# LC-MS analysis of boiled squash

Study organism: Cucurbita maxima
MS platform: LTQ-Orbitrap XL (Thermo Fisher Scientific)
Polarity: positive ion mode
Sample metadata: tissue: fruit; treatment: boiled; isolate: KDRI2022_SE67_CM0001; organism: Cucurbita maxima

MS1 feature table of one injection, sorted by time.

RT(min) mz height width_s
36.99 353.269 9.4e4 10
37.02 235.193 6.4e4 14
37.07 380.042 6.7e4 118
37.20 330.300 7.9e4 9
37.28 378.044 1.1e5 22
37.31 476.277 3.8e5 9
37.31 551.351 1.9e5 653
37.31 541.949 8.1e4 38
37.31 378.047 8.0e4 13
37.33 235.175 2.4e5 33
37.33 376.026 6.4e4 55
37.36 235.176 1.8e5 13
37.39 235.185 2.8e5 24
37.52 146.980 3.3e5 337
37.60 1146.755 1.6e5 231
37.60 235.172 1.2e5 16
37.60 128.071 7.4e4 703
37.60 813.994 6.1e4 158
37.62 235.191 8.2e4 16
37.68 820.979 7.9e4 158
37.76 1251.933 7.0e4 27
37.78 1278.706 9.9e4 17
37.81 1270.711 2.6e5 19
37.81 953.786 1.2e5 14
37.81 953.535 9.6e4 14
37.81 1278.372 8.9e4 17
37.81 1279.040 8.8e4 17
37.81 1252.184 7.4e4 30
37.84 953.284 6.1e4 13
37.97 235.169 6.8e4 25
38.05 599.409 4.0e5 17
38.05 235.175 2.1e5 32
38.05 615.498 1.0e5 92
38.07 535.270 6.4e4 8
38.15 378.044 1.2e5 48
38.18 1263.711 1.4e5 101
38.18 1285.692 1.0e5 100
38.23 1280.737 1.7e5 115
38.26 235.169 9.0e4 22
38.28 235.191 1.1e5 52
